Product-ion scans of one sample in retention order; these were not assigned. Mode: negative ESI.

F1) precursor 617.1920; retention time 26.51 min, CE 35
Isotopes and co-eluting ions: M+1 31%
|| Mass || I ||
|| 409.0531 || 28 ||
|| 431.2504 || 100 ||
|| 502.2502 || 20 ||
|| 502.9223 || 13 ||
|| 503.6675 || 14 ||
|| 537.3787 || 15 ||
|| 569.5635 || 15 ||
|| 573.3132 || 59 ||
|| 598.2601 || 21 ||
|| 599.4235 || 43 ||

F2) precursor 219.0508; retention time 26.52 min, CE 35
|| Mass || I ||
|| 118.9921 || 11 ||
|| 145.1111 || 16 ||
|| 147.0289 || 14 ||
|| 157.0943 || 37 ||
|| 172.8698 || 18 ||
|| 175.0730 || 100 ||
|| 177.9014 || 18 ||
|| 201.1251 || 56 ||
|| 203.1597 || 10 ||
|| 203.9906 || 7 ||

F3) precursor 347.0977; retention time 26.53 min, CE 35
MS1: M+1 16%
|| Mass || I ||
|| 160.8932 || 1 ||
|| 214.0807 || 3 ||
|| 215.1608 || 2 ||
|| 257.1171 || 1 ||
|| 257.9799 || 1 ||
|| 301.1568 || 100 ||
|| 303.1051 || 2 ||
|| 329.1403 || 1 ||

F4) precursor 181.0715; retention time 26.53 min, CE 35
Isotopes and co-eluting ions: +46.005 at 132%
|| Mass || I ||
|| 70.9472 || 6 ||
|| 88.9552 || 28 ||
|| 100.9109 || 38 ||
|| 113.0227 || 8 ||
|| 118.9266 || 33 ||
|| 130.9975 || 19 ||
|| 143.0610 || 11 ||
|| 148.9225 || 11 ||
|| 161.0261 || 6 ||
|| 163.0488 || 100 ||

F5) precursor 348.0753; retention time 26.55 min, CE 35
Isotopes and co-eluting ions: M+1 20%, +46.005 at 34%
|| Mass || I ||
|| 113.0640 || 8 ||
|| 119.0915 || 5 ||
|| 123.9658 || 29 ||
|| 142.9326 || 13 ||
|| 161.0161 || 6 ||
|| 167.8372 || 100 ||
|| 179.0189 || 45 ||
|| 301.1654 || 38 ||
|| 302.1756 || 78 ||
|| 330.1884 || 9 ||

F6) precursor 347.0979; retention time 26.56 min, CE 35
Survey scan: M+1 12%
|| Mass || I ||
|| 139.1386 || 1 ||
|| 161.0449 || 2 ||
|| 214.1415 || 4 ||
|| 215.1035 || 1 ||
|| 257.0607 || 1 ||
|| 301.1937 || 100 ||
|| 303.0780 || 2 ||

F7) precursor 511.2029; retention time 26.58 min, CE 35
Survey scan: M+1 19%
|| Mass || I ||
|| 175.1086 || 34 ||
|| 334.9067 || 39 ||
|| 342.7977 || 22 ||
|| 358.9067 || 14 ||
|| 439.4009 || 32 ||
|| 451.1982 || 60 ||
|| 465.2485 || 79 ||
|| 467.1416 || 27 ||
|| 477.1423 || 23 ||
|| 493.3624 || 100 ||

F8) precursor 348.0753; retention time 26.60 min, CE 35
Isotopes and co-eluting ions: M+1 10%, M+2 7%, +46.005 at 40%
|| Mass || I ||
|| 100.9524 || 3 ||
|| 113.0697 || 14 ||
|| 123.9456 || 52 ||
|| 131.0282 || 4 ||
|| 143.0762 || 8 ||
|| 160.8873 || 11 ||
|| 167.8553 || 100 ||
|| 178.9546 || 34 ||
|| 301.2216 || 25 ||
|| 302.1196 || 58 ||

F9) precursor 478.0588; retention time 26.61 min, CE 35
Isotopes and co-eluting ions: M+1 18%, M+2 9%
|| Mass || I ||
|| 350.1395 || 23 ||
|| 366.2263 || 11 ||
|| 368.2624 || 8 ||
|| 382.1411 || 11 ||
|| 394.2282 || 46 ||
|| 412.2422 || 25 ||
|| 426.2609 || 8 ||
|| 434.1375 || 9 ||
|| 442.1467 || 8 ||
|| 460.0945 || 100 ||

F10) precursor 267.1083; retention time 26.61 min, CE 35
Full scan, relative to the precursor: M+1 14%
|| Mass || I ||
|| 151.0547 || 100 ||
|| 162.9499 || 3 ||
|| 178.8450 || 7 ||
|| 180.1954 || 2 ||
|| 207.1527 || 6 ||
|| 221.0740 || 62 ||
|| 223.2020 || 15 ||
|| 237.1596 || 32 ||
|| 239.0248 || 2 ||
|| 249.1332 || 8 ||

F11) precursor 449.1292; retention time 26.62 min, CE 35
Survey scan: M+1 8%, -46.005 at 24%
|| Mass || I ||
|| 154.9201 || 1 ||
|| 221.1860 || 2 ||
|| 299.1416 || 2 ||
|| 320.3535 || 1 ||
|| 327.2190 || 2 ||
|| 351.0574 || 2 ||
|| 365.1955 || 2 ||
|| 403.2770 || 100 ||
|| 405.2704 || 2 ||
|| 415.4011 || 3 ||

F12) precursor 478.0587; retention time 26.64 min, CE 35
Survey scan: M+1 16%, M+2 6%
|| Mass || I ||
|| 350.1996 || 20 ||
|| 366.1191 || 12 ||
|| 382.1739 || 13 ||
|| 394.1375 || 64 ||
|| 412.2112 || 32 ||
|| 416.1754 || 7 ||
|| 426.1534 || 14 ||
|| 431.9727 || 11 ||
|| 442.0500 || 7 ||
|| 460.0838 || 100 ||

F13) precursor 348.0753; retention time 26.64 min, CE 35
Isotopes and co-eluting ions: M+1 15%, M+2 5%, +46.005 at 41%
|| Mass || I ||
|| 112.9923 || 5 ||
|| 119.0047 || 11 ||
|| 124.0056 || 36 ||
|| 143.0622 || 11 ||
|| 161.0049 || 11 ||
|| 167.9547 || 100 ||
|| 179.0499 || 47 ||
|| 258.1016 || 3 ||
|| 301.2072 || 27 ||
|| 302.1478 || 43 ||

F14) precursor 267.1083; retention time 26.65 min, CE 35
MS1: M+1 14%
|| Mass || I ||
|| 128.0548 || 4 ||
|| 151.0466 || 100 ||
|| 179.0377 || 11 ||
|| 207.1578 || 9 ||
|| 221.0359 || 67 ||
|| 222.9607 || 9 ||
|| 235.1280 || 9 ||
|| 237.1973 || 21 ||
|| 239.1201 || 4 ||
|| 248.9322 || 16 ||

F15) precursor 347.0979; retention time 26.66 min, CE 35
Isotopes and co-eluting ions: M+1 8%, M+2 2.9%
|| Mass || I ||
|| 161.0809 || 2 ||
|| 301.1200 || 100 ||
|| 303.0650 || 1 ||
|| 329.2184 || 1 ||

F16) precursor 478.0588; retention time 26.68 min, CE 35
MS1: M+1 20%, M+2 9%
|| Mass || I ||
|| 350.1638 || 18 ||
|| 366.1175 || 9 ||
|| 368.2789 || 7 ||
|| 382.0853 || 11 ||
|| 394.2182 || 60 ||
|| 412.2417 || 32 ||
|| 426.0999 || 14 ||
|| 432.1163 || 8 ||
|| 444.0916 || 9 ||
|| 460.0894 || 100 ||

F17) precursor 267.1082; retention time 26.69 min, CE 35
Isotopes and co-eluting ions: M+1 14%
|| Mass || I ||
|| 151.0659 || 80 ||
|| 161.1200 || 3 ||
|| 178.8607 || 10 ||
|| 190.9357 || 5 ||
|| 205.2010 || 4 ||
|| 206.0721 || 4 ||
|| 221.0193 || 100 ||
|| 237.2799 || 18 ||
|| 249.2122 || 14 ||
|| 249.9086 || 7 ||

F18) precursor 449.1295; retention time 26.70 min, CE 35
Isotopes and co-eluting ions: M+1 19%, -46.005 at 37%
|| Mass || I ||
|| 255.0882 || 2 ||
|| 301.0491 || 2 ||
|| 317.0081 || 7 ||
|| 320.1939 || 2 ||
|| 363.1983 || 2 ||
|| 398.9380 || 2 ||
|| 403.1731 || 100 ||
|| 405.2028 || 4 ||
|| 430.2192 || 2 ||
|| 431.1287 || 2 ||

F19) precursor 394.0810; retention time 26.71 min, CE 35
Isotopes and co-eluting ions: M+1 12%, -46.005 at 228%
|| Mass || I ||
|| 173.9836 || 20 ||
|| 174.9639 || 14 ||
|| 307.1965 || 15 ||
|| 310.2663 || 20 ||
|| 331.2929 || 19 ||
|| 347.0629 || 32 ||
|| 348.0866 || 100 ||
|| 350.0190 || 16 ||
|| 375.3033 || 44 ||
|| 376.3479 || 28 ||

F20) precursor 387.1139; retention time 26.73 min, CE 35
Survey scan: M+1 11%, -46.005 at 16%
|| Mass || I ||
|| 341.1897 || 100 ||

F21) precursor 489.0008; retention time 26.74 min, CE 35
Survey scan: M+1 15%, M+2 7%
|| Mass || I ||
|| 241.0933 || 1 ||
|| 306.0443 || 1 ||
|| 308.2885 || 1 ||
|| 321.0719 || 2 ||
|| 409.0884 || 100 ||
|| 470.3399 || 3 ||

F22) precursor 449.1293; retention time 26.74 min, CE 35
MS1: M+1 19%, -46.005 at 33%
|| Mass || I ||
|| 257.2227 || 2 ||
|| 266.9182 || 1 ||
|| 317.1942 || 3 ||
|| 359.1013 || 3 ||
|| 371.1201 || 1 ||
|| 403.1112 || 100 ||
|| 405.0971 || 5 ||
|| 415.1505 || 2 ||
|| 430.1973 || 3 ||
|| 430.9682 || 5 ||

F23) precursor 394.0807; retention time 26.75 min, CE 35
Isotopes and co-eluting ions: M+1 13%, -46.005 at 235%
|| Mass || I ||
|| 229.0159 || 9 ||
|| 241.0826 || 14 ||
|| 316.2321 || 11 ||
|| 348.3071 || 15 ||
|| 349.0754 || 26 ||
|| 358.2353 || 9 ||
|| 360.1499 || 22 ||
|| 374.2538 || 10 ||
|| 375.3506 || 16 ||
|| 376.4307 || 100 ||

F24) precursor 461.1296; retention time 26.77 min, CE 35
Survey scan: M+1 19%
|| Mass || I ||
|| 161.0109 || 4 ||
|| 285.1847 || 12 ||
|| 417.2173 || 100 ||
|| 443.2346 || 20 ||

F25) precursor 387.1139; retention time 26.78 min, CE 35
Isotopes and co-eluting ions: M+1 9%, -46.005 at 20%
|| Mass || I ||
|| 341.2020 || 100 ||

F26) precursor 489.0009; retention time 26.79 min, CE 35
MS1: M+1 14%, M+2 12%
|| Mass || I ||
|| 241.0397 || 1 ||
|| 306.0289 || 2 ||
|| 321.0628 || 3 ||
|| 409.1018 || 100 ||

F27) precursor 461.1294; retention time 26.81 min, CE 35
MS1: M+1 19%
|| Mass || I ||
|| 160.9780 || 3 ||
|| 285.0865 || 16 ||
|| 417.2201 || 100 ||
|| 443.2474 || 22 ||

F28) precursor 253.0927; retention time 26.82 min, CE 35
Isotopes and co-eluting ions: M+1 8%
|| Mass || I ||
|| 207.0671 || 100 ||
|| 209.0753 || 3 ||
|| 216.9737 || 2 ||

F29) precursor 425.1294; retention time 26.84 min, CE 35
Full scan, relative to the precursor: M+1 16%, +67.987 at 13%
|| Mass || I ||
|| 156.9130 || 5 ||
|| 207.0308 || 3 ||
|| 212.1961 || 1 ||
|| 309.3410 || 2 ||
|| 321.1758 || 17 ||
|| 347.1948 || 2 ||
|| 365.2526 || 84 ||
|| 379.2949 || 3 ||
|| 383.2464 || 100 ||
|| 407.1764 || 3 ||

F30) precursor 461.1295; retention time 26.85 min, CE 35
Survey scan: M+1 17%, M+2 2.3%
|| Mass || I ||
|| 160.9990 || 5 ||
|| 285.0962 || 16 ||
|| 417.2354 || 100 ||
|| 443.1552 || 19 ||

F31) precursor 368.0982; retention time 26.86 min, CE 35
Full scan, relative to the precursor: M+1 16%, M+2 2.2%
|| Mass || I ||
|| 160.0613 || 8 ||
|| 162.0642 || 15 ||
|| 206.0310 || 100 ||
|| 283.1139 || 2 ||

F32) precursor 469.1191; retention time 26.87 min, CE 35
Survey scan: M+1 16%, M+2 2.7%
|| Mass || I ||
|| 255.0701 || 14 ||
|| 306.9784 || 13 ||
|| 325.1677 || 17 ||
|| 335.1779 || 33 ||
|| 341.2251 || 100 ||
|| 423.0564 || 78 ||
|| 425.1527 || 56 ||
|| 438.2234 || 18 ||
|| 450.3190 || 13 ||
|| 451.4005 || 24 ||

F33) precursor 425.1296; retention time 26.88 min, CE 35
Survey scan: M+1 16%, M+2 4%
|| Mass || I ||
|| 157.0287 || 4 ||
|| 207.0477 || 3 ||
|| 321.1987 || 12 ||
|| 339.2739 || 2 ||
|| 361.1679 || 2 ||
|| 365.2378 || 74 ||
|| 379.0385 || 2 ||
|| 381.0727 || 1 ||
|| 383.2015 || 100 ||
|| 407.2291 || 6 ||

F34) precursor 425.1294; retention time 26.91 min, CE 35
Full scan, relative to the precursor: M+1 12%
|| Mass || I ||
|| 156.9513 || 5 ||
|| 207.2305 || 1 ||
|| 321.2609 || 13 ||
|| 339.2979 || 2 ||
|| 347.3557 || 2 ||
|| 365.2184 || 76 ||
|| 379.1863 || 4 ||
|| 381.0308 || 2 ||
|| 383.2096 || 100 ||
|| 407.2275 || 6 ||

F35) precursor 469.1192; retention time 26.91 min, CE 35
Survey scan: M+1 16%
|| Mass || I ||
|| 335.1691 || 56 ||
|| 341.1042 || 93 ||
|| 368.1039 || 35 ||
|| 381.1936 || 29 ||
|| 407.9250 || 19 ||
|| 423.1653 || 70 ||
|| 425.2762 || 100 ||
|| 432.4188 || 16 ||
|| 439.4740 || 19 ||
|| 450.3169 || 54 ||

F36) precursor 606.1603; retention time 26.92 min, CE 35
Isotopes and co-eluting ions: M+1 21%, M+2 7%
|| Mass || I ||
|| 179.0343 || 8 ||
|| 210.1942 || 11 ||
|| 254.0911 || 65 ||
|| 272.1366 || 100 ||
|| 318.1066 || 3 ||
|| 333.1899 || 19 ||
|| 426.2651 || 2 ||
|| 444.2734 || 20 ||
|| 477.2099 || 36 ||
|| 588.2985 || 71 ||

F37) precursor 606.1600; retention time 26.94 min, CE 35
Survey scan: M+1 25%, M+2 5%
|| Mass || I ||
|| 178.9742 || 8 ||
|| 210.1382 || 8 ||
|| 254.1695 || 64 ||
|| 272.0960 || 100 ||
|| 315.1203 || 2 ||
|| 333.1136 || 18 ||
|| 426.1328 || 3 ||
|| 444.1973 || 21 ||
|| 477.2791 || 31 ||
|| 588.2058 || 63 ||

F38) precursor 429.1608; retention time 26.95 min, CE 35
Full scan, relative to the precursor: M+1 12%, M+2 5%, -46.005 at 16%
|| Mass || I ||
|| 383.2226 || 100 ||

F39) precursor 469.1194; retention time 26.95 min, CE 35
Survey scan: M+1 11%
|| Mass || I ||
|| 178.9504 || 23 ||
|| 289.0715 || 20 ||
|| 341.2000 || 100 ||
|| 381.2157 || 16 ||
|| 408.2942 || 69 ||
|| 409.3883 || 58 ||
|| 423.1703 || 50 ||
|| 425.1351 || 64 ||
|| 438.2796 || 36 ||
|| 450.0821 || 34 ||

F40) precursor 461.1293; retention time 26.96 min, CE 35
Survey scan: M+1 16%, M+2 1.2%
|| Mass || I ||
|| 161.0408 || 4 ||
|| 285.1051 || 12 ||
|| 286.1617 || 3 ||
|| 417.2342 || 100 ||
|| 418.2078 || 27 ||
|| 443.2065 || 20 ||
|| 444.3224 || 5 ||

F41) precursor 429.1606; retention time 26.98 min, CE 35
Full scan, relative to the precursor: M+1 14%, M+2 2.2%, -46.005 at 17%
|| Mass || I ||
|| 383.2231 || 100 ||

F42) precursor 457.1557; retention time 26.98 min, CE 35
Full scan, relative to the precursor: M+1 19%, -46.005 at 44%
|| Mass || I ||
|| 283.0872 || 2 ||
|| 339.1848 || 1 ||
|| 342.1741 || 4 ||
|| 351.3948 || 1 ||
|| 370.2651 || 1 ||
|| 409.9147 || 2 ||
|| 411.1610 || 100 ||
|| 413.2875 || 4 ||
|| 439.2026 || 3 ||
|| 448.2419 || 1 ||

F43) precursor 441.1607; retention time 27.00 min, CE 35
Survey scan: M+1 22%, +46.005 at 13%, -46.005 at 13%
|| Mass || I ||
|| 310.6670 || 2 ||
|| 379.1288 || 1 ||
|| 395.1920 || 100 ||
|| 397.2429 || 1 ||
|| 405.0957 || 1 ||
|| 423.3077 || 3 ||

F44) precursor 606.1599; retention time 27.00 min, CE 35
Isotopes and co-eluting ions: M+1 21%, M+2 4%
|| Mass || I ||
|| 179.0289 || 11 ||
|| 254.0628 || 73 ||
|| 272.1212 || 100 ||
|| 273.1679 || 16 ||
|| 333.0520 || 15 ||
|| 444.1684 || 32 ||
|| 477.2011 || 36 ||
|| 478.2982 || 15 ||
|| 588.2197 || 74 ||
|| 589.3449 || 23 ||

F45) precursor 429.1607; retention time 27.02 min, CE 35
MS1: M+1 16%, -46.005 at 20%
|| Mass || I ||
|| 383.2741 || 100 ||

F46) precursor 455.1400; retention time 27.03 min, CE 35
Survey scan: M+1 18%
|| Mass || I ||
|| 175.0782 || 6 ||
|| 193.1187 || 5 ||
|| 279.1613 || 6 ||
|| 337.0435 || 6 ||
|| 339.2117 || 46 ||
|| 354.8302 || 3 ||
|| 383.2870 || 4 ||
|| 409.1541 || 12 ||
|| 411.2368 || 100 ||
|| 436.6804 || 8 ||

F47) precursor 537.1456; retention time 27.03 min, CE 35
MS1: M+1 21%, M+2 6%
|| Mass || I ||
|| 167.0619 || 4 ||
|| 239.1903 || 2 ||
|| 269.1714 || 2 ||
|| 329.1389 || 100 ||
|| 447.1200 || 2 ||
|| 471.2932 || 2 ||
|| 477.1047 || 3 ||
|| 490.2427 || 3 ||
|| 491.0253 || 48 ||
|| 519.2682 || 4 ||

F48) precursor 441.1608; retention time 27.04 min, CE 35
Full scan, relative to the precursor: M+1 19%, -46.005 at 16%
|| Mass || I ||
|| 311.0322 || 4 ||
|| 395.1972 || 100 ||
|| 395.8775 || 2 ||
|| 397.0231 || 1 ||
|| 423.0642 || 1 ||

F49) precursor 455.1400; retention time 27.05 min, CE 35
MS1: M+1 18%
|| Mass || I ||
|| 193.2055 || 1 ||
|| 279.1840 || 1 ||
|| 321.0376 || 1 ||
|| 342.2721 || 4 ||
|| 357.1758 || 2 ||
|| 363.3081 || 1 ||
|| 411.0979 || 100 ||
|| 413.2422 || 5 ||
|| 413.9155 || 1 ||
|| 438.2216 || 1 ||

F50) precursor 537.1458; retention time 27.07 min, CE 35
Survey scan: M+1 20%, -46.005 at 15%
|| Mass || I ||
|| 167.0195 || 8 ||
|| 269.0146 || 6 ||
|| 329.1307 || 100 ||
|| 374.8842 || 4 ||
|| 453.2819 || 3 ||
|| 471.2125 || 3 ||
|| 483.2894 || 3 ||
|| 490.8247 || 44 ||
|| 501.0646 || 3 ||
|| 519.1204 || 16 ||

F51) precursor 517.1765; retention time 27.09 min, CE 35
|| Mass || I ||
|| 208.9812 || 4 ||
|| 253.1868 || 5 ||
|| 330.9201 || 7 ||
|| 355.1909 || 11 ||
|| 364.3089 || 9 ||
|| 451.1299 || 7 ||
|| 471.2624 || 100 ||
|| 473.1515 || 6 ||
|| 497.3384 || 4 ||
|| 499.6658 || 6 ||

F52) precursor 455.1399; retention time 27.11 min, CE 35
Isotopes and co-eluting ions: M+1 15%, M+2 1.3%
|| Mass || I ||
|| 174.9670 || 1 ||
|| 193.0423 || 2 ||
|| 279.2872 || 1 ||
|| 294.7159 || 1 ||
|| 337.1934 || 3 ||
|| 339.2552 || 19 ||
|| 369.2064 || 3 ||
|| 409.2308 || 2 ||
|| 411.2322 || 100 ||
|| 437.2722 || 2 ||

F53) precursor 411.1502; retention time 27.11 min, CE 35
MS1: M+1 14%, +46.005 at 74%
|| Mass || I ||
|| 178.9623 || 1 ||
|| 207.1004 || 3 ||
|| 351.1772 || 35 ||
|| 365.1601 || 10 ||
|| 369.1875 || 100 ||

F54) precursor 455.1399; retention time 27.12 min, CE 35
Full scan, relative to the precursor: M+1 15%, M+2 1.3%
|| Mass || I ||
|| 339.2763 || 7 ||
|| 340.2603 || 10 ||
|| 363.9305 || 4 ||
|| 369.3620 || 6 ||
|| 370.3318 || 3 ||
|| 410.1261 || 14 ||
|| 411.1889 || 6 ||
|| 412.2358 || 100 ||
|| 419.9543 || 3 ||
|| 438.0541 || 3 ||

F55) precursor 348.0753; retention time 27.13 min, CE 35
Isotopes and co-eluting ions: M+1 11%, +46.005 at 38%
|| Mass || I ||
|| 100.8899 || 4 ||
|| 112.9949 || 6 ||
|| 123.9782 || 32 ||
|| 143.0522 || 13 ||
|| 160.9652 || 7 ||
|| 167.8846 || 100 ||
|| 179.0343 || 24 ||
|| 301.2875 || 9 ||
|| 302.2409 || 15 ||
|| 330.1613 || 3 ||

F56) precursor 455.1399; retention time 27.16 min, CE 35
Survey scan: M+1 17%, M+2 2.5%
|| Mass || I ||
|| 272.1760 || 2 ||
|| 296.1940 || 3 ||
|| 298.3380 || 4 ||
|| 339.0004 || 10 ||
|| 340.1932 || 15 ||
|| 364.0753 || 3 ||
|| 370.1130 || 4 ||
|| 410.2295 || 14 ||
|| 411.4343 || 22 ||
|| 412.3128 || 100 ||

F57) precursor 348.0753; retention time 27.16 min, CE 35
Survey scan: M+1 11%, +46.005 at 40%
|| Mass || I ||
|| 100.9513 || 6 ||
|| 112.8980 || 6 ||
|| 118.9175 || 10 ||
|| 124.0043 || 55 ||
|| 142.9105 || 13 ||
|| 167.9632 || 100 ||
|| 178.9928 || 45 ||
|| 301.0725 || 6 ||
|| 302.1220 || 17 ||
|| 304.1014 || 6 ||

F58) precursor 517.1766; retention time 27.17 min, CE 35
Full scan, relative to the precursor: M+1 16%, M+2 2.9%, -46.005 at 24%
|| Mass || I ||
|| 202.8571 || 2 ||
|| 253.0291 || 4 ||
|| 355.2547 || 3 ||
|| 437.1575 || 5 ||
|| 471.2947 || 100 ||
|| 473.3199 || 3 ||
|| 479.4744 || 2 ||
|| 498.4409 || 2 ||
|| 499.2018 || 2 ||
|| 500.2086 || 2 ||

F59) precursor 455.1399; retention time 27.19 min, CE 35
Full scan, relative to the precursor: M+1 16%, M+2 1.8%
|| Mass || I ||
|| 336.9778 || 3 ||
|| 338.2666 || 4 ||
|| 339.2292 || 7 ||
|| 340.2250 || 14 ||
|| 341.4131 || 2 ||
|| 376.4328 || 4 ||
|| 395.3357 || 3 ||
|| 410.1455 || 14 ||
|| 412.1325 || 100 ||
|| 447.7599 || 3 ||

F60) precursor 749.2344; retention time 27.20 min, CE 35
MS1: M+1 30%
|| Mass || I ||
|| 369.3021 || 14 ||
|| 411.0887 || 68 ||
|| 471.4489 || 10 ||
|| 500.2758 || 17 ||
|| 523.2826 || 15 ||
|| 616.9183 || 14 ||
|| 640.7624 || 30 ||
|| 667.4492 || 100 ||
|| 675.3947 || 11 ||
|| 704.3745 || 20 ||

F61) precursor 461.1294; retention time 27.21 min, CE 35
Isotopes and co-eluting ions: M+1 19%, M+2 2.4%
|| Mass || I ||
|| 161.0620 || 5 ||
|| 285.0820 || 10 ||
|| 417.2304 || 100 ||
|| 443.1989 || 18 ||

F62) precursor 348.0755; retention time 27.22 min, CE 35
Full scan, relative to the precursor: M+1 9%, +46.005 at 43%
|| Mass || I ||
|| 113.0506 || 7 ||
|| 118.9607 || 11 ||
|| 123.9072 || 39 ||
|| 131.0103 || 7 ||
|| 143.1229 || 7 ||
|| 160.9877 || 7 ||
|| 167.9533 || 100 ||
|| 178.9334 || 45 ||
|| 302.1810 || 16 ||
|| 329.8204 || 7 ||

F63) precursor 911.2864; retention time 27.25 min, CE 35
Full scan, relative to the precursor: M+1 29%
|| Mass || I ||
|| 397.1688 || 19 ||
|| 411.1953 || 100 ||
|| 527.0449 || 16 ||
|| 605.2388 || 7 ||
|| 617.6232 || 22 ||
|| 690.1387 || 22 ||
|| 858.6345 || 18 ||
|| 867.7885 || 17 ||
|| 875.1946 || 33 ||
|| 893.4720 || 16 ||

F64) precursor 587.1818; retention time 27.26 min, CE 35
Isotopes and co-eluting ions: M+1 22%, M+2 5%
|| Mass || I ||
|| 329.2419 || 15 ||
|| 369.3013 || 30 ||
|| 387.3473 || 30 ||
|| 408.7795 || 25 ||
|| 411.1346 || 17 ||
|| 524.3438 || 24 ||
|| 542.7554 || 30 ||
|| 555.1089 || 33 ||
|| 568.7148 || 43 ||
|| 569.4516 || 100 ||

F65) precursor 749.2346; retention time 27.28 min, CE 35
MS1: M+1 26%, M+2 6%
|| Mass || I ||
|| 351.4269 || 42 ||
|| 357.2966 || 37 ||
|| 368.9907 || 29 ||
|| 411.0759 || 24 ||
|| 437.0466 || 31 ||
|| 455.0355 || 100 ||
|| 469.2085 || 40 ||
|| 607.2357 || 52 ||
|| 705.5068 || 25 ||
|| 719.2900 || 46 ||

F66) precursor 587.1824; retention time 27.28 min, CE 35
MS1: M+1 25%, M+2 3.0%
|| Mass || I ||
|| 175.2207 || 25 ||
|| 351.0980 || 29 ||
|| 397.2059 || 68 ||
|| 443.1221 || 65 ||
|| 483.2694 || 28 ||
|| 522.8799 || 45 ||
|| 524.6542 || 91 ||
|| 542.3066 || 25 ||
|| 543.4974 || 98 ||
|| 569.2355 || 100 ||

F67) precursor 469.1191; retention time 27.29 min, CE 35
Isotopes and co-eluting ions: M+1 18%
|| Mass || I ||
|| 351.2346 || 2 ||
|| 408.3471 || 1 ||
|| 409.4132 || 1 ||
|| 425.1848 || 100 ||
|| 438.2152 || 1 ||

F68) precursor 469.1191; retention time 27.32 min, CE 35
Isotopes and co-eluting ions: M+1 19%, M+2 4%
|| Mass || I ||
|| 351.2153 || 1 ||
|| 425.2226 || 100 ||

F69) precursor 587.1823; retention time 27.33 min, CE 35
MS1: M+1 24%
|| Mass || I ||
|| 249.1109 || 30 ||
|| 440.3792 || 44 ||
|| 482.3246 || 29 ||
|| 507.4676 || 33 ||
|| 512.9901 || 27 ||
|| 527.2720 || 30 ||
|| 552.3833 || 28 ||
|| 553.5276 || 44 ||
|| 568.1794 || 29 ||
|| 569.2388 || 100 ||

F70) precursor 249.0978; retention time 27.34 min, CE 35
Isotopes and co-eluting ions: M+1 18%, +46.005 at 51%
|| Mass || I ||
|| 128.1519 || 37 ||
|| 134.9892 || 24 ||
|| 161.0593 || 53 ||
|| 166.9738 || 100 ||
|| 196.9088 || 19 ||
|| 200.9055 || 17 ||
|| 203.1055 || 62 ||
|| 205.0503 || 47 ||
|| 219.0085 || 18 ||
|| 231.2856 || 91 ||

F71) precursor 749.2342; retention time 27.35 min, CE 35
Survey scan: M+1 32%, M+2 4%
|| Mass || I ||
|| 280.2133 || 29 ||
|| 288.0646 || 37 ||
|| 443.0320 || 31 ||
|| 492.4012 || 100 ||
|| 495.1475 || 17 ||
|| 578.4474 || 32 ||
|| 587.3368 || 32 ||
|| 600.3378 || 32 ||
|| 620.5211 || 57 ||
|| 706.5812 || 72 ||

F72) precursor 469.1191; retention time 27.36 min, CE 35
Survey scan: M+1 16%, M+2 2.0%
|| Mass || I ||
|| 425.1909 || 100 ||

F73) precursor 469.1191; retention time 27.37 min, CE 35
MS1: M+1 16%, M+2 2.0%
|| Mass || I ||
|| 341.2769 || 2 ||
|| 409.2696 || 2 ||
|| 425.1953 || 39 ||
|| 426.2213 || 100 ||

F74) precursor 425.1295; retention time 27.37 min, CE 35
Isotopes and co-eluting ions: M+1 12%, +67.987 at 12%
|| Mass || I ||
|| 174.9981 || 11 ||
|| 207.1552 || 20 ||
|| 303.1951 || 6 ||
|| 321.1301 || 100 ||
|| 339.1735 || 8 ||
|| 365.1168 || 22 ||
|| 379.2919 || 6 ||
|| 383.2122 || 11 ||
|| 388.9926 || 4 ||
|| 407.2907 || 34 ||

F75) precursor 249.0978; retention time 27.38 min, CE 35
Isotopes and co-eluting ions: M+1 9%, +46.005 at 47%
|| Mass || I ||
|| 86.9148 || 15 ||
|| 128.1041 || 24 ||
|| 144.8547 || 19 ||
|| 160.9814 || 70 ||
|| 165.0304 || 15 ||
|| 167.0228 || 40 ||
|| 197.1473 || 13 ||
|| 202.8994 || 26 ||
|| 205.0650 || 54 ||
|| 231.1442 || 100 ||

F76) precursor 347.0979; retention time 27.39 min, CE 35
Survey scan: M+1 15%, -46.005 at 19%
|| Mass || I ||
|| 301.1584 || 100 ||

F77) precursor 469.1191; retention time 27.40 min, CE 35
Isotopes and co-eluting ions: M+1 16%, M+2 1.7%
|| Mass || I ||
|| 341.2439 || 2 ||
|| 425.2041 || 100 ||
|| 426.3106 || 54 ||
|| 451.0631 || 1 ||
|| 452.3666 || 1 ||

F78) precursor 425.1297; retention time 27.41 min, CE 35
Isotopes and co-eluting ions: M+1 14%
|| Mass || I ||
|| 156.9094 || 4 ||
|| 175.0061 || 14 ||
|| 207.1372 || 12 ||
|| 321.1454 || 100 ||
|| 339.2946 || 18 ||
|| 363.2371 || 5 ||
|| 365.2508 || 24 ||
|| 379.2545 || 4 ||
|| 383.3064 || 8 ||
|| 407.2368 || 27 ||

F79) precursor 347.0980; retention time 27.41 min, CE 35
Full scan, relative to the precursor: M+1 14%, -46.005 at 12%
|| Mass || I ||
|| 301.1139 || 100 ||

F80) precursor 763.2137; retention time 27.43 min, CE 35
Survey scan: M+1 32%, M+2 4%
|| Mass || I ||
|| 469.0005 || 4 ||
|| 521.3678 || 5 ||
|| 541.6324 || 5 ||
|| 615.3599 || 11 ||
|| 619.3997 || 4 ||
|| 640.5884 || 5 ||
|| 683.2479 || 100 ||
|| 717.5734 || 9 ||
|| 727.1940 || 3 ||
|| 745.6683 || 3 ||

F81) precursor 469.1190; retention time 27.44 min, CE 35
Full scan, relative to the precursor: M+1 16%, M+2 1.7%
|| Mass || I ||
|| 425.2246 || 100 ||
|| 426.2892 || 46 ||
|| 451.4614 || 1 ||

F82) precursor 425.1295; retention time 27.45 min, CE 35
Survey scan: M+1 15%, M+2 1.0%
|| Mass || I ||
|| 156.9253 || 7 ||
|| 174.9848 || 13 ||
|| 207.1642 || 24 ||
|| 307.3280 || 4 ||
|| 321.2233 || 100 ||
|| 339.1975 || 12 ||
|| 363.1535 || 6 ||
|| 365.1692 || 33 ||
|| 383.2820 || 4 ||
|| 407.2318 || 27 ||

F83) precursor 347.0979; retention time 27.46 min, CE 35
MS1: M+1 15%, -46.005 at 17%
|| Mass || I ||
|| 161.0131 || 1 ||
|| 301.1418 || 100 ||

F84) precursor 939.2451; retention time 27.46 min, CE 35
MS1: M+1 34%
|| Mass || I ||
|| 425.2580 || 100 ||
|| 468.8482 || 13 ||
|| 622.0826 || 3 ||
|| 713.7136 || 3 ||
|| 774.4361 || 6 ||
|| 823.6802 || 6 ||
|| 893.8307 || 5 ||
|| 895.1450 || 18 ||
|| 909.6154 || 6 ||
|| 920.4774 || 4 ||

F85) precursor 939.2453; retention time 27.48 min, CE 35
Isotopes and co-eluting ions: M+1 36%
|| Mass || I ||
|| 365.0757 || 2 ||
|| 425.2842 || 100 ||
|| 469.0522 || 20 ||
|| 487.2617 || 2 ||
|| 506.0934 || 5 ||
|| 657.6506 || 10 ||
|| 782.8293 || 3 ||
|| 790.3179 || 6 ||
|| 910.9855 || 4 ||
|| 917.1304 || 6 ||

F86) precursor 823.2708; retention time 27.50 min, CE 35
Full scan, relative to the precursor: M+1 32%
|| Mass || I ||
|| 526.3468 || 17 ||
|| 583.4086 || 22 ||
|| 704.9395 || 5 ||
|| 736.7281 || 6 ||
|| 747.5821 || 9 ||
|| 778.7498 || 10 ||
|| 779.4459 || 9 ||
|| 793.5237 || 100 ||
|| 805.6325 || 11 ||
|| 813.5095 || 7 ||

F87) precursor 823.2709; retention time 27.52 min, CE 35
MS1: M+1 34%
|| Mass || I ||
|| 521.1556 || 14 ||
|| 583.3584 || 17 ||
|| 613.2748 || 46 ||
|| 691.7099 || 13 ||
|| 736.3897 || 23 ||
|| 745.3956 || 10 ||
|| 779.4167 || 13 ||
|| 793.4516 || 100 ||
|| 805.2496 || 10 ||
|| 808.2861 || 22 ||

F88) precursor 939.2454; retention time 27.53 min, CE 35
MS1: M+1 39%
|| Mass || I ||
|| 425.1689 || 100 ||
|| 469.0473 || 62 ||
|| 585.5898 || 7 ||
|| 624.4572 || 12 ||
|| 636.9919 || 6 ||
|| 789.5364 || 15 ||
|| 806.4655 || 7 ||
|| 810.2520 || 12 ||
|| 856.1075 || 4 ||
|| 921.1272 || 8 ||

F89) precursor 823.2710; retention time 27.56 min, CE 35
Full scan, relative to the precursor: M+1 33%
|| Mass || I ||
|| 323.3396 || 6 ||
|| 583.4987 || 19 ||
|| 600.2237 || 5 ||
|| 613.4001 || 14 ||
|| 616.3586 || 15 ||
|| 661.5284 || 10 ||
|| 691.4376 || 8 ||
|| 736.3088 || 21 ||
|| 787.4001 || 10 ||
|| 793.5203 || 100 ||

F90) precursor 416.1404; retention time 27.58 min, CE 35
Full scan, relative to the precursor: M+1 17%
|| Mass || I ||
|| 186.1135 || 29 ||
|| 193.0011 || 33 ||
|| 253.9194 || 63 ||
|| 277.0853 || 100 ||
|| 344.2290 || 27 ||
|| 354.2579 || 37 ||
|| 369.2501 || 55 ||
|| 371.8625 || 57 ||
|| 397.2866 || 54 ||
|| 398.1462 || 56 ||

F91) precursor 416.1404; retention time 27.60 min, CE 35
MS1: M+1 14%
|| Mass || I ||
|| 277.2310 || 100 ||
|| 355.3076 || 18 ||
|| 370.3039 || 10 ||
|| 371.1647 || 90 ||
|| 382.0136 || 81 ||
|| 398.2034 || 56 ||
|| 399.2918 || 32 ||

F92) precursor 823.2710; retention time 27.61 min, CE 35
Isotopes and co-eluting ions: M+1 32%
|| Mass || I ||
|| 583.4365 || 19 ||
|| 613.2764 || 9 ||
|| 691.6014 || 8 ||
|| 736.5663 || 26 ||
|| 775.4794 || 8 ||
|| 777.7144 || 10 ||
|| 780.3177 || 7 ||
|| 793.4932 || 100 ||
|| 794.5166 || 44 ||
|| 805.4791 || 46 ||

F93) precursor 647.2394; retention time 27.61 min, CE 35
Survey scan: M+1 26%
|| Mass || I ||
|| 249.0882 || 22 ||
|| 353.2310 || 100 ||
|| 355.2207 || 11 ||
|| 493.0960 || 15 ||
|| 526.3374 || 22 ||
|| 529.5357 || 15 ||
|| 603.3652 || 22 ||
|| 605.5662 || 11 ||
|| 629.5289 || 34 ||
|| 639.0905 || 21 ||

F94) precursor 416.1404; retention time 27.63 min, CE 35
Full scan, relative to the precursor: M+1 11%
|| Mass || I ||
|| 315.2563 || 21 ||
|| 328.3340 || 73 ||
|| 330.1001 || 13 ||
|| 338.0813 || 11 ||
|| 372.2987 || 39 ||
|| 396.4637 || 58 ||
|| 397.7046 || 100 ||
|| 398.4797 || 88 ||

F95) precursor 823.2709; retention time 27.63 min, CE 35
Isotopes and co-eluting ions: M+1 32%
|| Mass || I ||
|| 526.3016 || 15 ||
|| 541.3303 || 8 ||
|| 551.4572 || 11 ||
|| 583.3405 || 22 ||
|| 691.2667 || 8 ||
|| 736.3097 || 30 ||
|| 737.4092 || 27 ||
|| 793.4522 || 100 ||
|| 794.4365 || 50 ||
|| 805.5104 || 8 ||

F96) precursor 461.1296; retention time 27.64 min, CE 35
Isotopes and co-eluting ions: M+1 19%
|| Mass || I ||
|| 161.0326 || 4 ||
|| 285.0959 || 15 ||
|| 417.2325 || 100 ||
|| 443.1969 || 20 ||

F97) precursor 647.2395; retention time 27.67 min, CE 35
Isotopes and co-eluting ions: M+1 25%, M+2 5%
|| Mass || I ||
|| 304.2255 || 8 ||
|| 305.1497 || 8 ||
|| 353.2472 || 100 ||
|| 513.2570 || 7 ||
|| 526.4272 || 7 ||
|| 560.3608 || 5 ||
|| 600.5933 || 5 ||
|| 603.2727 || 14 ||
|| 628.2099 || 12 ||
|| 629.3240 || 14 ||

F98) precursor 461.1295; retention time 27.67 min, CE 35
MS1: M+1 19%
|| Mass || I ||
|| 161.0458 || 4 ||
|| 285.0719 || 12 ||
|| 417.2369 || 100 ||
|| 443.2644 || 18 ||

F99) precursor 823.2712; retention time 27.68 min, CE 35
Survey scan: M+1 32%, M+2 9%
|| Mass || I ||
|| 451.3125 || 10 ||
|| 583.4172 || 17 ||
|| 661.0928 || 11 ||
|| 695.2463 || 8 ||
|| 736.3636 || 21 ||
|| 780.6445 || 8 ||
|| 793.5278 || 100 ||
|| 794.4402 || 26 ||
|| 805.3397 || 12 ||
|| 806.3911 || 10 ||

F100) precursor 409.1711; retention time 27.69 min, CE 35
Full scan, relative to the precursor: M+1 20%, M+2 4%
|| Mass || I ||
|| 142.9528 || 5 ||
|| 160.9971 || 6 ||
|| 165.0917 || 5 ||
|| 178.9911 || 100 ||
|| 240.9995 || 3 ||
|| 246.3117 || 2 ||
|| 359.4439 || 3 ||
|| 361.0873 || 6 ||
|| 363.2062 || 37 ||
|| 377.3348 || 3 ||

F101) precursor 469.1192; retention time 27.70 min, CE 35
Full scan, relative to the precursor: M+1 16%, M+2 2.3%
|| Mass || I ||
|| 425.2156 || 100 ||

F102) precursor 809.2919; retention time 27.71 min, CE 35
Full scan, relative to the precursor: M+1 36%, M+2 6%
|| Mass || I ||
|| 423.3582 || 42 ||
|| 455.1976 || 29 ||
|| 488.4404 || 26 ||
|| 515.1941 || 80 ||
|| 621.0740 || 58 ||
|| 633.3852 || 44 ||
|| 689.1241 || 36 ||
|| 707.7433 || 95 ||
|| 760.4706 || 43 ||
|| 778.3655 || 100 ||

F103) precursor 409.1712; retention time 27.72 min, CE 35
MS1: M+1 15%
|| Mass || I ||
|| 130.8394 || 4 ||
|| 160.9000 || 8 ||
|| 165.1250 || 9 ||
|| 179.0446 || 100 ||
|| 241.0528 || 2 ||
|| 351.2072 || 3 ||
|| 361.3870 || 9 ||
|| 363.1903 || 41 ||
|| 364.9890 || 3 ||
|| 390.7196 || 3 ||

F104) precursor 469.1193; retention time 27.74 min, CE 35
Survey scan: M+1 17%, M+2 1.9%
|| Mass || I ||
|| 425.1928 || 100 ||

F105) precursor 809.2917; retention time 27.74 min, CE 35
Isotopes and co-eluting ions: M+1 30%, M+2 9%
|| Mass || I ||
|| 369.1796 || 23 ||
|| 438.2972 || 26 ||
|| 441.1979 || 56 ||
|| 467.1526 || 44 ||
|| 515.2556 || 100 ||
|| 531.0824 || 16 ||
|| 607.2269 || 29 ||
|| 678.2702 || 18 ||
|| 679.2603 || 53 ||
|| 791.6182 || 17 ||

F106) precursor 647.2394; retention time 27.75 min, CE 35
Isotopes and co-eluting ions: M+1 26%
|| Mass || I ||
|| 305.8908 || 37 ||
|| 353.2509 || 100 ||
|| 354.3700 || 39 ||
|| 404.3005 || 38 ||
|| 408.2217 || 69 ||
|| 446.8840 || 65 ||
|| 461.2192 || 65 ||
|| 564.5071 || 33 ||
|| 589.0185 || 48 ||
|| 604.1380 || 75 ||

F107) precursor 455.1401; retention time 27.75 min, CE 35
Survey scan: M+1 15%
|| Mass || I ||
|| 339.1478 || 100 ||
|| 369.2151 || 8 ||
|| 379.0388 || 10 ||
|| 394.0383 || 8 ||
|| 401.0519 || 7 ||
|| 401.7016 || 5 ||
|| 409.0168 || 42 ||
|| 409.9803 || 4 ||
|| 411.1331 || 21 ||
|| 433.4080 || 5 ||

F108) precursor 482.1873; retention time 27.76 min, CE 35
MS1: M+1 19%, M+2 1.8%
|| Mass || I ||
|| 144.0031 || 20 ||
|| 353.3317 || 98 ||
|| 373.2079 || 100 ||
|| 418.2761 || 12 ||
|| 438.2740 || 36 ||
|| 439.3641 || 12 ||
|| 446.4160 || 29 ||
|| 462.7669 || 15 ||
|| 463.5119 || 43 ||
|| 464.3862 || 13 ||

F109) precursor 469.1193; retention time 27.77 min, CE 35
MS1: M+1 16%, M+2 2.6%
|| Mass || I ||
|| 423.0841 || 1 ||
|| 425.2458 || 100 ||

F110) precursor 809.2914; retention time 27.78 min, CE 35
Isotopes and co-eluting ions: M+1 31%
|| Mass || I ||
|| 411.3282 || 27 ||
|| 454.8279 || 14 ||
|| 479.4355 || 26 ||
|| 515.3621 || 100 ||
|| 566.0699 || 28 ||
|| 619.6179 || 43 ||
|| 764.7897 || 24 ||
|| 772.8647 || 19 ||
|| 779.3616 || 39 ||
|| 791.1819 || 28 ||

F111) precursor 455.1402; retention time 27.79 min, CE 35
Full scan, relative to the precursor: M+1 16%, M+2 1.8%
|| Mass || I ||
|| 207.1581 || 4 ||
|| 278.8528 || 4 ||
|| 339.2510 || 100 ||
|| 341.0137 || 4 ||
|| 351.2065 || 6 ||
|| 394.7757 || 8 ||
|| 409.1564 || 26 ||
|| 411.1985 || 43 ||
|| 427.2574 || 6 ||
|| 437.1645 || 10 ||

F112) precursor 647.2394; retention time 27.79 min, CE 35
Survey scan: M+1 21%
|| Mass || I ||
|| 249.0938 || 43 ||
|| 305.8657 || 69 ||
|| 325.2136 || 31 ||
|| 354.1183 || 38 ||
|| 411.0245 || 55 ||
|| 483.2258 || 38 ||
|| 550.5308 || 50 ||
|| 562.4786 || 86 ||
|| 630.4022 || 100 ||
|| 639.1767 || 89 ||

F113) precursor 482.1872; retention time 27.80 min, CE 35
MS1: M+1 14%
|| Mass || I ||
|| 353.2493 || 69 ||
|| 373.1607 || 100 ||
|| 394.2378 || 7 ||
|| 395.0287 || 8 ||
|| 396.3864 || 12 ||
|| 438.1354 || 49 ||
|| 444.2878 || 16 ||
|| 446.3154 || 14 ||
|| 463.2845 || 48 ||
|| 464.4476 || 13 ||

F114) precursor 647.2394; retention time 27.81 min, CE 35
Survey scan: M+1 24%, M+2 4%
|| Mass || I ||
|| 305.9790 || 66 ||
|| 353.0887 || 83 ||
|| 354.1710 || 49 ||
|| 530.0014 || 21 ||
|| 553.2509 || 44 ||
|| 562.1087 || 20 ||
|| 602.1547 || 26 ||
|| 604.0514 || 100 ||
|| 630.3858 || 20 ||
|| 638.8566 || 95 ||

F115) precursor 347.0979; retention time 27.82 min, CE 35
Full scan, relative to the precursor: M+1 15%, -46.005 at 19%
|| Mass || I ||
|| 165.9955 || 4 ||
|| 301.1047 || 100 ||
|| 329.1837 || 1 ||

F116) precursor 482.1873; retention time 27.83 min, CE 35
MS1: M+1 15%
|| Mass || I ||
|| 331.3287 || 11 ||
|| 353.2918 || 100 ||
|| 373.1852 || 78 ||
|| 395.2716 || 14 ||
|| 422.4392 || 12 ||
|| 438.2048 || 71 ||
|| 446.3012 || 37 ||
|| 463.2479 || 12 ||
|| 464.2196 || 33 ||
|| 465.0174 || 13 ||

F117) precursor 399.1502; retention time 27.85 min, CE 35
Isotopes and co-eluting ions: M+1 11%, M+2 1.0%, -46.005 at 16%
|| Mass || I ||
|| 353.2090 || 100 ||

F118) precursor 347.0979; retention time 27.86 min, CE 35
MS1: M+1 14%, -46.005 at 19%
|| Mass || I ||
|| 301.1306 || 100 ||

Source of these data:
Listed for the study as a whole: Petroselinum crispum, blank sample
MS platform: LTQ-FT (Thermo Fisher Scientific)
Run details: organism: Petroselinum crispum; tissue: root; treatment: cultivation shelf grown; cultivar: Paramount
Dataset: LC-MS analysis of parsley
Repository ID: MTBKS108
